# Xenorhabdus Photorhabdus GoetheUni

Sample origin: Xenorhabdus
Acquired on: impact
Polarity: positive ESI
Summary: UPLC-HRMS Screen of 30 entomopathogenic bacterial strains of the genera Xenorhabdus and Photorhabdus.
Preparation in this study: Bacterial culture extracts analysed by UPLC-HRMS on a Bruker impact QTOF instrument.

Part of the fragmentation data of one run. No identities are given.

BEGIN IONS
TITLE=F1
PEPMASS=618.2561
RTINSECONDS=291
116.069 16
129.101 9
167.081 15
183.150 8
195.075 10
213.123 13
217.133 100
218.135 12
229.155 8
244.128 22
245.128 39
259.075 30
328.132 8
341.181 27
356.127 12
360.192 25
475.201 28
503.196 25
END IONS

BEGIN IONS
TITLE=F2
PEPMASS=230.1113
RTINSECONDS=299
97.028 26
106.062 41
107.047 25
110.095 28
113.074 23
114.102 26
118.060 20
120.060 19
129.052 18
129.099 56
130.103 23
133.968 23
144.079 100
146.057 23
158.057 23
164.014 18
182.085 28
223.145 29
END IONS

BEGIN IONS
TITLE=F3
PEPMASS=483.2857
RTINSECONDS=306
183.149 9
211.144 12
215.139 100
216.142 9
308.196 5
316.187 7
316.692 3
367.215 4
376.220 3
409.242 2
415.743 2
417.741 6
418.241 2
421.280 2
424.748 3
474.283 10
474.782 5
483.288 6
END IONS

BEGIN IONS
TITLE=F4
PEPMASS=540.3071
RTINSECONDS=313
183.112 4
200.139 43
201.124 5
201.140 4
211.144 7
215.139 100
216.142 11
228.134 22
229.154 4
308.197 7
316.186 12
326.207 16
409.244 4
417.740 13
418.240 4
426.746 8
427.252 6
537.305 4
END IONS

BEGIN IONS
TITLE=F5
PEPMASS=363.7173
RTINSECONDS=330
116.069 40
120.079 9
129.101 20
138.091 6
162.112 6
167.117 7
176.109 17
183.149 15
195.111 7
197.104 7
197.139 12
217.133 8
229.155 100
230.158 11
237.134 16
254.160 30
351.211 11
361.941 10
END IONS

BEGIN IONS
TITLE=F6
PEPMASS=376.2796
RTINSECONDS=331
116.069 4
120.079 2
129.101 23
130.085 4
147.111 3
229.155 2
257.197 6
275.207 3
292.212 5
360.275 3
366.278 10
366.945 4
370.278 12
370.945 4
372.282 51
372.950 24
373.284 5
376.281 100
END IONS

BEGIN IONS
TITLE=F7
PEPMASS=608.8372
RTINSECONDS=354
116.069 13
120.079 7
133.059 6
136.075 19
155.081 12
183.149 14
185.165 14
211.144 8
213.087 10
213.160 14
217.133 15
229.154 6
230.113 100
231.117 12
245.128 10
252.134 7
337.223 18
365.219 13
END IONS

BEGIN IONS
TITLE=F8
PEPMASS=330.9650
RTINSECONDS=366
116.069 55
120.079 100
126.054 12
128.069 12
129.100 100
132.100 80
167.119 23
171.148 57
183.131 37
195.113 20
197.130 18
199.144 40
217.133 19
220.971 16
279.172 13
296.197 20
296.884 20
330.964 20
END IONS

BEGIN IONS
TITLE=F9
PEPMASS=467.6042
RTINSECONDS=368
116.069 13
128.069 6
129.101 6
170.080 5
188.092 9
229.154 10
244.129 5
314.171 4
334.155 4
350.725 4
377.286 6
409.290 4
434.950 12
440.285 10
440.953 100
441.287 67
441.955 14
461.291 4
END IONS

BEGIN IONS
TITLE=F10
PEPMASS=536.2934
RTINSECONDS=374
116.069 4
126.126 9
128.070 19
129.101 7
146.080 4
170.081 36
171.084 4
183.149 4
186.149 100
187.152 12
188.091 31
189.094 4
211.144 5
215.139 5
229.154 8
289.192 4
349.211 7
536.292 5
END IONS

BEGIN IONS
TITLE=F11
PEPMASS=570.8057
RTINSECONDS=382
116.069 34
120.079 11
128.069 26
129.102 24
170.081 40
183.150 23
188.093 22
215.140 28
220.133 100
227.101 10
229.155 21
230.112 40
244.128 17
245.115 20
253.010 13
326.205 15
383.197 11
474.745 11
END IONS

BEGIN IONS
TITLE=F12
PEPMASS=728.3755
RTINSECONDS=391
116.069 51
129.101 40
170.081 23
178.097 18
183.149 29
188.090 17
197.129 20
211.144 20
213.122 18
215.138 38
217.132 24
229.155 100
230.114 49
230.158 15
244.129 36
245.114 39
291.182 15
326.210 18
END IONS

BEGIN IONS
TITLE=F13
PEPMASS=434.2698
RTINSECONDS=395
116.069 44
120.079 18
129.101 23
132.101 73
169.133 23
197.127 28
229.153 22
247.165 30
279.172 23
295.188 86
295.691 21
296.196 72
342.180 17
367.269 12
368.722 12
393.249 16
395.265 100
396.268 21
END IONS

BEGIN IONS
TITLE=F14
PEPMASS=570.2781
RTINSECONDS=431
100.074 3
116.070 9
120.078 3
128.069 17
129.101 4
146.080 2
160.112 21
161.115 4
170.081 28
171.085 4
183.149 2
188.091 27
204.103 3
220.133 100
221.136 12
229.155 7
383.197 6
570.282 3
END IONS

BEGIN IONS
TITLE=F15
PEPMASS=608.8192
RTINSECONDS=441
116.068 21
126.129 7
129.101 11
133.085 17
170.081 9
183.150 10
188.143 12
217.135 7
229.153 10
230.114 100
231.117 13
263.137 10
337.223 9
351.205 40
360.191 17
379.200 25
380.205 11
399.204 8
END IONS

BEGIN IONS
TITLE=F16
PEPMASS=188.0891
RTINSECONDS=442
96.088 20
97.076 23
97.967 59
100.931 100
101.946 21
115.054 20
117.934 28
118.939 53
127.974 23
128.935 92
128.960 23
129.944 21
131.065 19
136.914 26
136.949 26
139.981 30
145.055 19
168.076 21
END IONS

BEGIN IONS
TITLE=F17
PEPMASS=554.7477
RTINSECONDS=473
119.048 7
124.079 5
129.102 7
130.064 10
132.079 10
133.084 10
136.075 100
137.077 5
159.092 84
160.095 8
170.059 5
187.087 5
191.082 12
247.143 9
299.140 5
322.155 12
350.150 13
513.215 5
END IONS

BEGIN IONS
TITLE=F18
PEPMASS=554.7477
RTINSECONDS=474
130.064 11
132.081 4
133.084 6
136.075 100
137.078 8
159.092 74
160.095 9
187.087 8
191.082 5
247.145 5
299.140 5
322.155 9
327.132 4
350.149 16
351.153 4
433.224 4
473.218 5
513.213 8
END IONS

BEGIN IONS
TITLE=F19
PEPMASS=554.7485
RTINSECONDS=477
116.069 10
124.079 12
130.064 11
133.085 26
136.074 100
137.079 7
153.100 10
159.092 63
160.095 9
168.106 7
177.111 10
187.087 10
322.158 7
327.133 6
350.150 19
459.219 8
473.220 7
513.209 7
END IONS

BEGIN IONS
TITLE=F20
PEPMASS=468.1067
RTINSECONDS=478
109.073 17
116.069 36
129.101 15
133.085 21
139.031 21
140.066 22
177.110 28
188.145 16
190.030 28
210.220 21
261.071 18
271.056 100
272.062 15
295.057 53
450.101 93
451.086 17
452.094 15
468.110 25
END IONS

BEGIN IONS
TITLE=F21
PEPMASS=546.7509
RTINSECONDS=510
102.066 26
103.074 18
109.074 18
120.080 24
124.080 37
129.091 18
130.063 15
131.088 33
133.085 100
136.074 69
146.093 41
147.101 15
153.100 24
159.092 90
168.106 16
175.115 18
177.112 50
191.128 19
END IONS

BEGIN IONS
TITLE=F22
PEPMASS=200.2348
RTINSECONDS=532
96.079 12
98.059 20
98.101 13
100.074 15
105.067 15
110.096 12
114.956 18
114.970 10
117.933 10
124.965 14
128.947 13
133.948 8
135.944 11
154.070 10
195.196 10
196.205 100
197.208 37
200.237 12
END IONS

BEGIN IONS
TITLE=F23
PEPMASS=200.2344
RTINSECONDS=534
96.079 22
100.076 15
112.951 18
114.954 13
116.949 13
117.937 13
118.945 15
124.052 17
124.109 12
128.948 15
142.928 13
155.163 17
171.977 13
180.987 12
196.207 100
197.129 16
197.209 56
198.213 17
END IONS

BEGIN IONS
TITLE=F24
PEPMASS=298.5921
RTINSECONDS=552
114.035 2
115.053 2
117.069 5
118.029 3
120.043 4
139.031 3
142.031 2
143.071 9
144.080 100
145.082 11
155.060 4
167.063 2
173.071 3
178.031 2
190.032 19
191.034 2
256.057 2
295.056 3
END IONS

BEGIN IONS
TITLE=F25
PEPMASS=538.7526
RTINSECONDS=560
102.065 17
103.073 12
109.073 16
120.079 82
121.082 12
129.096 11
130.064 12
131.087 21
132.079 13
133.085 47
136.074 34
159.091 100
160.093 11
177.112 10
187.086 11
306.161 12
334.155 17
433.224 10
END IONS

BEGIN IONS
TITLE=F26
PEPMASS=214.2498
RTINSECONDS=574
96.079 19
98.057 6
98.098 6
115.945 2
125.072 2
142.065 3
144.077 2
154.073 4
169.077 4
170.085 3
181.078 4
182.083 3
192.069 3
208.078 3
210.221 100
211.224 58
212.226 7
214.253 13
END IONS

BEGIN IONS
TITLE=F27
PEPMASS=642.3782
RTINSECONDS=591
133.084 3
574.394 33
575.395 17
576.398 5
596.376 100
597.379 29
598.381 6
END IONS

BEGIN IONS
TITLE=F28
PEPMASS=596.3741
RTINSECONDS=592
103.073 38
109.073 40
124.079 63
129.089 25
131.085 28
133.084 59
138.095 84
167.119 25
175.093 30
177.113 56
187.782 24
213.156 23
217.128 25
224.135 23
294.700 27
303.191 27
439.320 22
596.377 100
END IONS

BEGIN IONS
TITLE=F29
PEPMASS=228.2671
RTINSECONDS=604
96.079 18
99.115 7
100.931 5
101.058 5
101.947 5
117.974 5
125.070 6
128.941 11
129.946 5
145.927 6
173.120 6
178.995 7
182.221 7
208.204 10
214.054 8
224.238 100
225.240 39
228.268 32
END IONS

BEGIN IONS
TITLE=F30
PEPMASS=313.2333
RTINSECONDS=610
105.032 2
131.084 3
138.124 2
150.036 3
151.097 2
157.083 3
160.112 2
161.120 2
171.104 2
200.868 2
202.869 2
209.107 2
224.146 2
250.217 2
252.266 4
282.136 4
283.025 3
313.234 100
END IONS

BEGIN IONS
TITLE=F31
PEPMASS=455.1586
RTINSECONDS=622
107.085 11
107.966 6
111.044 4
116.070 4
119.084 78
120.087 21
133.101 3
135.079 9
136.085 4
153.146 3
175.033 5
263.128 6
282.276 5
313.275 10
371.163 28
419.179 4
437.180 4
455.159 100
END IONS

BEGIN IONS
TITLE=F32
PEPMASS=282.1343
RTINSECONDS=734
200.085 15
201.091 9
206.084 12
207.092 28
208.097 21
209.106 8
214.100 34
215.106 31
216.114 8
221.108 13
222.115 82
223.119 18
229.123 20
231.121 27
241.122 8
243.120 17
252.125 100
253.128 10
END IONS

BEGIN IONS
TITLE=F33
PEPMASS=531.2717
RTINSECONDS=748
119.084 100
120.087 11
133.063 12
134.067 2
135.078 2
141.112 11
142.116 2
263.127 9
264.133 2
END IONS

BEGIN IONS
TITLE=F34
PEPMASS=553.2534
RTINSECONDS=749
111.044 1
119.084 37
120.087 15
129.053 2
133.063 5
133.082 1
134.067 1
135.078 2
136.082 1
263.127 4
264.131 2
265.135 2
340.320 1
398.202 1
419.185 5
420.188 1
532.279 2
553.255 100
END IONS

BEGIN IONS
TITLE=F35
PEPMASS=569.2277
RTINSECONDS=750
107.964 5
119.086 2
124.082 2
129.988 3
133.085 5
149.079 2
158.964 17
162.906 3
185.080 12
226.952 16
228.961 2
241.148 2
294.942 2
313.280 3
349.305 2
371.223 2
409.212 3
569.228 100
END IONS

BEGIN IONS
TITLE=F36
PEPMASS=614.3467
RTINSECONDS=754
111.042 4
119.084 100
120.087 7
129.054 6
133.063 12
135.079 3
157.068 2
175.080 2
225.095 3
282.277 12
283.281 4
311.167 2
329.181 2
461.234 5
477.232 2
597.325 10
598.322 3
599.334 3
END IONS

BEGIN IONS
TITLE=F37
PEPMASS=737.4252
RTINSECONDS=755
141.113 24
142.116 12
226.953 14
239.235 100
313.273 65
331.283 20
335.254 16
353.264 16
407.316 14
408.308 50
409.313 19
411.214 17
427.197 13
592.546 12
619.441 12
665.422 24
710.474 33
711.477 16
END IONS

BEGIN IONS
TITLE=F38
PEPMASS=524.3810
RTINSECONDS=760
107.965 62
129.985 35
133.084 35
137.130 31
192.945 36
197.973 39
239.235 42
286.870 25
301.211 33
327.200 100
353.271 47
359.243 96
359.745 58
360.240 47
421.143 27
477.173 26
478.177 28
479.250 33
END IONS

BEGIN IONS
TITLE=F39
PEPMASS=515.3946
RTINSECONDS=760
133.085 91
158.966 37
177.112 24
185.078 100
226.951 96
235.799 25
242.924 31
250.255 29
327.204 29
350.256 51
362.922 23
446.141 29
449.826 24
467.146 23
511.392 23
512.293 24
512.391 24
512.420 47
END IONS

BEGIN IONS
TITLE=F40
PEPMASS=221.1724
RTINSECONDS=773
96.935 100
97.943 39
101.936 18
107.084 29
109.966 19
110.093 34
112.109 22
114.948 27
115.955 24
121.058 18
135.871 19
135.968 17
136.051 28
137.964 22
141.932 28
147.116 18
149.023 20
167.142 17
END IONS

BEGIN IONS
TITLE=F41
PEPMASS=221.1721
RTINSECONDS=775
96.080 100
96.936 90
97.088 21
97.939 21
100.950 25
109.968 22
112.953 21
114.945 43
118.038 22
121.063 23
128.929 29
131.084 29
135.970 43
137.964 56
139.055 21
141.930 25
155.973 26
165.974 29
END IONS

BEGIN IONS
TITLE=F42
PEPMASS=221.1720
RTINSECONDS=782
96.935 100
97.940 22
105.069 23
110.058 24
113.937 49
114.946 30
115.966 21
123.975 23
124.941 24
127.976 33
137.962 58
138.970 31
141.933 27
149.020 24
152.950 25
155.970 20
169.942 47
178.121 21
END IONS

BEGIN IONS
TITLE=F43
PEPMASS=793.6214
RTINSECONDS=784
108.040 4
150.089 6
164.103 7
178.119 9
206.152 5
220.167 12
221.175 100
222.180 19
226.952 10
248.161 4
249.167 6
250.177 91
251.181 15
266.172 36
267.178 4
294.166 5
362.302 13
408.307 9
END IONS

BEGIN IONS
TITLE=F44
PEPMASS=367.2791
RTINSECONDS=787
97.098 14
105.070 15
117.067 12
117.109 14
123.116 15
123.938 11
132.100 100
133.012 11
151.098 14
162.049 11
164.920 12
167.055 14
184.889 17
207.084 13
220.036 11
248.991 11
305.209 11
367.280 40
END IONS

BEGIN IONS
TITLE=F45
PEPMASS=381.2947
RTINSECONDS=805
95.086 13
107.965 48
128.951 30
129.985 20
138.132 23
173.097 13
184.886 17
186.016 17
196.124 16
226.947 21
242.845 18
271.101 14
276.905 20
324.261 15
338.377 16
368.385 28
379.318 29
381.299 100
END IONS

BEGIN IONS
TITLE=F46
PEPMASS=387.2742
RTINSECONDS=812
95.084 20
111.116 40
133.091 15
158.962 23
167.033 24
184.889 100
185.028 18
208.998 24
226.147 19
241.020 41
249.915 22
254.142 20
267.269 26
374.816 18
385.204 16
385.253 16
385.292 93
387.272 49
END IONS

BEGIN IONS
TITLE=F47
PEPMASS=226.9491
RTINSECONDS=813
96.079 12
96.937 10
97.086 7
98.093 7
110.094 9
113.105 6
113.938 7
114.946 10
125.954 7
126.952 8
126.965 11
127.976 7
129.964 7
137.963 28
141.935 7
165.969 6
224.236 100
225.241 14
END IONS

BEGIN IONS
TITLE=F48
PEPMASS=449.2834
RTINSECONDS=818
127.148 7
163.122 9
206.977 7
222.222 9
236.235 14
239.145 10
240.744 8
243.213 6
262.214 6
329.242 8
381.297 100
381.345 10
382.297 30
383.276 6
383.301 9
403.283 10
445.317 9
445.365 10
END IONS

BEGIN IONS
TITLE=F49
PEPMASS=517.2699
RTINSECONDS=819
157.083 21
158.964 48
160.915 10
164.047 9
165.093 10
202.028 9
211.969 30
238.136 12
260.090 11
277.245 9
309.276 11
311.251 15
339.838 12
342.191 9
381.296 100
381.326 9
382.302 19
478.224 11
END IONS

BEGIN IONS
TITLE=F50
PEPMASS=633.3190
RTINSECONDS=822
111.042 2
119.084 63
120.087 22
129.054 2
133.065 4
181.100 1
226.952 4
446.245 2
499.249 1
580.315 3
581.312 2
601.295 2
612.344 3
613.344 2
633.322 100
END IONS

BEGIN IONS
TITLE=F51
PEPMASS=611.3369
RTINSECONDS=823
107.967 8
111.042 9
119.084 100
120.088 15
121.100 9
133.063 9
133.082 11
135.080 9
183.175 11
184.178 12
283.262 10
329.231 19
374.762 9
462.242 8
463.302 15
544.206 10
607.600 8
609.348 23
END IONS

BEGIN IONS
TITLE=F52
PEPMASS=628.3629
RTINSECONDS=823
111.041 5
119.084 100
120.087 7
133.062 5
135.080 4
216.919 4
226.952 8
243.103 4
309.152 5
381.290 4
445.237 4
579.310 8
580.323 3
611.336 5
612.342 5
625.305 12
626.306 5
628.356 3
END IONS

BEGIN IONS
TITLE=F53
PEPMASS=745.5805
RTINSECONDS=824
133.085 22
218.919 10
226.951 79
265.964 59
362.922 15
381.298 83
382.302 100
383.301 54
384.308 15
386.264 10
387.776 11
401.932 13
430.909 10
612.193 16
613.194 11
652.368 12
709.378 30
745.577 17
END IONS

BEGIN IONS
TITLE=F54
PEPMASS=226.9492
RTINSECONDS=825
96.080 19
96.937 26
97.940 6
102.951 4
113.938 5
114.949 9
115.952 4
127.972 7
129.971 4
137.962 5
138.964 5
155.975 7
159.948 6
165.056 6
169.941 9
178.957 4
224.236 100
225.241 9
END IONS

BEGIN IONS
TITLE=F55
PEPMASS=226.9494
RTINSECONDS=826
96.079 10
96.936 33
108.961 7
110.094 8
114.947 8
116.969 9
118.966 11
124.109 10
127.975 5
131.083 5
132.957 12
137.962 22
138.961 10
141.938 11
155.972 8
169.937 5
224.237 100
225.241 16
END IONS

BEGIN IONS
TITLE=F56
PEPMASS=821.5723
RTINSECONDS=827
98.069 8
111.042 3
112.086 32
119.084 62
120.088 4
133.064 3
141.112 100
142.116 8
146.094 4
158.964 3
226.951 5
413.323 3
679.456 4
681.472 15
682.476 6
722.499 12
723.500 5
751.527 3
END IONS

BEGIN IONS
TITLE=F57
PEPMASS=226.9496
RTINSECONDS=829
96.078 9
96.937 49
97.939 7
99.940 6
99.964 7
114.089 7
114.946 21
116.971 7
125.950 6
137.964 19
139.052 8
139.960 7
139.972 6
149.960 6
150.025 6
158.056 6
159.946 11
224.237 100
END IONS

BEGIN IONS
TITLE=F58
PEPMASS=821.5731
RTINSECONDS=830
98.069 5
112.085 27
119.084 44
120.088 5
133.062 2
141.112 100
142.115 6
146.095 3
226.951 3
547.400 2
679.456 4
681.471 13
682.477 6
722.499 14
723.503 7
724.503 2
END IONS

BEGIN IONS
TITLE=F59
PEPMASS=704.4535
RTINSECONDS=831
119.084 42
120.088 16
129.053 1
158.964 5
226.951 17
263.127 1
294.938 2
362.927 5
419.185 1
430.914 5
569.380 1
683.481 3
704.458 100
END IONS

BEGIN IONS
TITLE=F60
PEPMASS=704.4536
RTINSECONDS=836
111.042 1
119.084 40
120.087 18
121.091 2
129.052 2
135.079 2
158.963 2
226.951 9
362.925 2
430.914 1
569.380 1
683.478 3
704.457 100
END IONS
